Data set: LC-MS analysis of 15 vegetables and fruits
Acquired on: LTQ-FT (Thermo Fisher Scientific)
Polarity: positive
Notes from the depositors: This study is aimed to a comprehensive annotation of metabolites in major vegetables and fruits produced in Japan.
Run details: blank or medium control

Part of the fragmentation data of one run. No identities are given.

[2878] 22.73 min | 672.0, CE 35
<moz>513.0 473.4 309.2 271.1 634.0 628.7 636.5 292.8 617.3 455.0</moz>
<ab>1.00 0.68 0.58 0.55 0.52 0.51 0.50 0.43 0.40 0.39</ab>

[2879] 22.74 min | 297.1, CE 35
<moz>281.0 279.1 255.7 239.2 276.4 278.4 227.1 252.9</moz>
<ab>1.00 0.08 0.04 0.02 0.02 0.02 0.01 0.01</ab>

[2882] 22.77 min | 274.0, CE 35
<moz>256.1 255.4 177.0 163.2 217.3 232.8 148.9 189.2 135.1 228.7</moz>
<ab>1.00 0.62 0.52 0.45 0.40 0.39 0.38 0.29 0.26 0.25</ab>

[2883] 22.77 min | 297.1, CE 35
<moz>281.1 279.2 255.8 268.8 239.1 251.2 241.1 261.1 151.0 265.6</moz>
<ab>1.00 0.17 0.04 0.03 0.02 0.02 0.02 0.01 0.01 0.01</ab>

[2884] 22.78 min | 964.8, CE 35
<moz>940.3 946.9 895.7</moz>
<ab>1.00 0.75 0.37</ab>

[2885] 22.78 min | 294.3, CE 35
<moz>249.1 252.9 253.8 276.0 248.5 277.2 173.0 252.2 230.8 250.3</moz>
<ab>1.00 0.09 0.09 0.09 0.08 0.04 0.03 0.02 0.02 0.02</ab>

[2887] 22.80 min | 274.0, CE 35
<moz>256.0 217.2 255.2 149.0 163.0 232.9 150.1 177.1 245.3 189.3</moz>
<ab>1.00 0.72 0.66 0.63 0.49 0.45 0.41 0.31 0.28 0.26</ab>

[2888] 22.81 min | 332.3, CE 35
<moz>313.9 291.0 288.8 305.5 286.2 234.2 254.6 197.0 269.3 315.1</moz>
<ab>1.00 0.16 0.13 0.09 0.08 0.07 0.06 0.06 0.05 0.05</ab>

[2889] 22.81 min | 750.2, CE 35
<moz>423.7 750.0 735.0 592.1 292.5 670.4 730.0 695.3 705.9</moz>
<ab>1.00 0.93 0.87 0.66 0.44 0.36 0.30 0.29 0.17</ab>

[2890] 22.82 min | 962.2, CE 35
<moz>943.3 915.8</moz>
<ab>1.00 0.46</ab>

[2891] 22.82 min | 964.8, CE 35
<moz>928.7 956.4 657.8</moz>
<ab>1.00 0.38 0.36</ab>

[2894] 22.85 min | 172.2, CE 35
<moz>130.8 154.0 115.9 89.9 125.9 127.0 136.8 148.8 59.8 113.1</moz>
<ab>1.00 0.37 0.13 0.05 0.04 0.04 0.03 0.03 0.03 0.02</ab>

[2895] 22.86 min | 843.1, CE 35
<moz>370.6 796.3 827.5 799.5 801.9 806.6 771.2</moz>
<ab>1.00 0.78 0.43 0.36 0.36 0.29 0.28</ab>

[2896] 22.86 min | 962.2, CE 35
<moz>916.2 912.7 878.1</moz>
<ab>1.00 0.71 0.21</ab>

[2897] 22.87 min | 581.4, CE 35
<moz>571.0 538.7 563.9 353.1 562.4 285.1 455.8 563.3 270.9 467.4</moz>
<ab>1.00 0.55 0.52 0.48 0.42 0.36 0.35 0.23 0.22 0.15</ab>

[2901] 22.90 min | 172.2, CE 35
<moz>130.8 154.0 148.8 88.8 125.7 89.9 87.8 112.8 159.9 115.7</moz>
<ab>1.00 0.41 0.06 0.06 0.05 0.05 0.05 0.04 0.04 0.04</ab>

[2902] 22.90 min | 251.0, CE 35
<moz>232.9 210.0 175.0 234.8 209.0 195.1 116.9 207.0 219.1 236.0</moz>
<ab>1.00 0.33 0.23 0.14 0.11 0.08 0.08 0.07 0.07 0.06</ab>

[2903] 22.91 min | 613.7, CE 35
<moz>307.3 435.2 595.7 484.0 613.8 455.1 355.0 395.9 415.3 346.1</moz>
<ab>1.00 0.56 0.34 0.32 0.30 0.28 0.26 0.22 0.22 0.21</ab>

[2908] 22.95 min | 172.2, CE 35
<moz>130.8 154.0 125.8 115.9 148.9 90.0 154.9 112.9 59.8 128.6</moz>
<ab>1.00 0.25 0.07 0.06 0.03 0.03 0.03 0.03 0.02 0.02</ab>

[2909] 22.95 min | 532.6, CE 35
<moz>282.4 514.5 304.8 532.8 283.2 277.2 489.0 518.1 517.1 494.7</moz>
<ab>1.00 0.25 0.22 0.13 0.11 0.08 0.08 0.08 0.07 0.06</ab>

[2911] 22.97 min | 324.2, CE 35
<moz>268.1 212.1 279.0 283.0</moz>
<ab>1.00 0.03 0.02 0.01</ab>

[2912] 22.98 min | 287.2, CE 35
<moz>269.0 271.0 199.0 163.1 149.0 245.5 231.2 173.2 259.2 224.9</moz>
<ab>1.00 0.22 0.20 0.18 0.16 0.13 0.13 0.11 0.11 0.10</ab>

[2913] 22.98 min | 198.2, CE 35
<moz>96.9 82.9 106.9 121.0 68.9 80.9 93.0 99.9 95.0 111.0</moz>
<ab>1.00 0.95 0.63 0.61 0.60 0.44 0.41 0.40 0.36 0.32</ab>

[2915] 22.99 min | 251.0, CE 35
<moz>233.0 210.0 209.1 174.9 227.7 234.9 195.1 117.0 137.0 191.0</moz>
<ab>1.00 0.20 0.16 0.13 0.10 0.09 0.09 0.07 0.06 0.05</ab>

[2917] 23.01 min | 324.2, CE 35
<moz>268.2 212.1</moz>
<ab>1.00 0.04</ab>

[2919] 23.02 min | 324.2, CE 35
<moz>269.1 268.2 213.1 307.1 308.3 280.0 212.2 283.3 284.0 185.0</moz>
<ab>1.00 0.37 0.05 0.04 0.02 0.02 0.02 0.02 0.02 0.02</ab>

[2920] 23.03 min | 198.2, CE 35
<moz>82.9 96.9 68.9 80.8 92.9 120.9 99.9 106.9 94.9 180.1</moz>
<ab>1.00 0.83 0.58 0.51 0.50 0.50 0.44 0.38 0.36 0.27</ab>

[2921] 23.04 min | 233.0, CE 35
<moz>191.7 209.8 217.9 215.0 176.9 194.8</moz>
<ab>1.00 0.13 0.13 0.04 0.03 0.02</ab>

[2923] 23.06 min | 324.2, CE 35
<moz>268.1 212.0 279.0</moz>
<ab>1.00 0.04 0.01</ab>

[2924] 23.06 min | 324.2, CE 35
<moz>269.2 268.2 212.0 213.1 307.1 283.9 308.4 283.1 280.0 297.2</moz>
<ab>1.00 0.45 0.05 0.04 0.03 0.03 0.03 0.02 0.01 0.01</ab>
